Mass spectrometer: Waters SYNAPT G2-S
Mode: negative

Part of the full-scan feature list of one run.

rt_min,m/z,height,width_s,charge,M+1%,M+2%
3.21,343.140,7.5e2,4,-,-,-
3.21,226.109,6.8e2,4,-,-,-
3.21,389.146,5.2e2,11,-,-,-
3.21,372.147,4.7e2,10,-,-,-
3.21,405.208,4.5e2,4,-,-,-
3.21,363.018,4.0e2,17,-,-,-
3.21,539.120,3.9e2,10,-,-,-
3.23,158.061,4.9e3,4,-,-,-
3.23,195.114,3.5e3,3,-,-,-
3.23,186.056,2.4e3,4,-,-,-
3.23,461.074,2.1e3,4,-,-,-
3.23,217.145,2.0e3,4,-,-,-
3.23,389.182,1.9e3,5,-,-,-
3.23,324.016,1.4e3,4,-,-,-
3.23,339.054,7.7e2,20,-,-,-
3.23,256.029,6.7e2,7,-,-,-
3.23,319.138,4.4e2,8,-,-,-
3.25,347.172,5.5e3,4,1,20,-
3.25,240.124,4.6e3,4,1,11,-
3.25,401.063,3.7e3,4,-,-,-
3.25,508.224,3.6e3,5,1,32,-
3.25,271.155,3.1e3,6,-,-,-
3.25,308.154,1.4e3,10,1,15,-
3.25,793.221,6.7e2,4,-,-,-
3.25,185.118,4.5e2,8,-,-,-
3.25,329.123,3.6e2,16,-,-,-
3.27,575.147,4.4e3,4,-,-,-
3.27,891.166,3.8e3,4,1,42,-
3.27,346.131,3.5e3,6,-,-,-
3.27,467.061,3.1e3,7,1,27,-
3.27,565.028,2.9e3,5,1,17,-
3.27,889.149,1.7e3,4,-,-,-
3.27,385.150,1.6e3,5,-,-,-
3.27,435.224,1.3e3,9,1,28,-
3.27,597.127,1.2e3,3,-,-,-
3.27,193.035,1.2e3,4,-,-,-
3.27,503.120,1.1e3,6,-,-,-
3.27,581.003,6.6e2,6,-,-,-
3.27,483.035,4.8e2,4,-,-,-
3.27,348.150,4.2e2,13,-,-,-
3.27,103.003,3.8e2,4,-,-,-
3.27,366.022,3.8e2,48,-,-,-
3.27,334.133,3.4e2,11,-,-,-
3.27,427.160,3.2e2,6,-,-,-
3.27,499.151,3.2e2,9,-,-,-
3.28,267.030,4.1e3,6,1,20,-
3.28,433.116,2.1e3,4,-,-,-
3.28,541.031,1.4e3,20,1,28,-
3.28,475.089,8.3e2,5,-,-,-
3.28,563.011,5.6e2,5,-,-,-
3.28,283.155,5.2e2,6,-,-,-
3.28,212.092,4.2e2,6,-,-,-
3.28,523.149,4.1e2,7,-,-,-
3.28,114.027,3.7e2,6,-,-,-
3.28,167.071,3.4e2,18,-,-,-
3.30,258.135,5.5e3,6,1,13,-
3.30,607.133,7.1e2,8,1,36,-
3.30,419.194,4.4e2,6,-,-,-
3.30,419.156,3.8e2,12,-,-,-
3.33,359.135,2.8e3,5,-,-,-
3.33,418.209,2.5e3,5,-,-,-
3.33,403.162,1.6e3,7,-,-,-
3.33,276.092,8.8e2,4,-,-,-
3.33,186.113,7.9e2,7,-,-,-
3.33,375.167,6.0e2,19,-,-,-
3.33,407.193,5.9e2,5,-,-,-
3.33,236.095,4.4e2,10,-,-,-
3.33,360.150,3.8e2,22,-,-,-
3.33,405.178,3.5e2,10,-,-,-
3.33,304.121,3.4e2,18,-,-,-
3.33,301.004,3.1e2,16,-,-,-
3.35,322.097,5.2e3,4,-,-,-
3.35,419.100,4.8e3,5,-,-,-
3.35,224.092,1.7e3,3,-,-,-
3.35,194.928,7.6e2,76,-,-,-
3.35,425.184,6.7e2,7,-,-,-
3.35,695.178,6.6e2,19,-,-,-
3.35,429.214,6.4e2,10,-,-,-
3.35,336.149,6.0e2,5,-,-,-
3.35,287.187,5.3e2,8,-,-,-
3.35,420.174,3.8e2,4,-,-,-
3.36,237.040,3.8e3,5,1,20,7
3.36,356.991,2.9e3,5,1,15,-
3.36,497.072,2.8e3,4,-,-,-
3.36,248.094,1.7e3,4,-,-,-
3.36,383.134,1.5e3,5,-,-,-
3.36,481.101,1.3e3,4,-,-,-
3.36,240.979,1.0e3,4,-,-,-
3.36,115.003,8.8e2,5,-,-,-
3.36,459.117,8.6e2,3,-,-,-
3.36,527.044,7.1e2,3,-,-,-
3.36,447.225,6.7e2,10,-,-,-
3.36,287.150,5.5e2,4,-,-,-
3.36,183.102,4.0e2,4,-,-,-
3.38,597.127,4.8e3,4,1,25,-
3.38,461.110,4.2e3,4,1,24,-
3.38,277.130,2.9e3,8,-,-,-
3.38,201.113,2.6e3,5,-,-,-
3.38,365.019,1.8e3,49,-,-,-
3.38,466.113,1.6e3,4,1,48,-
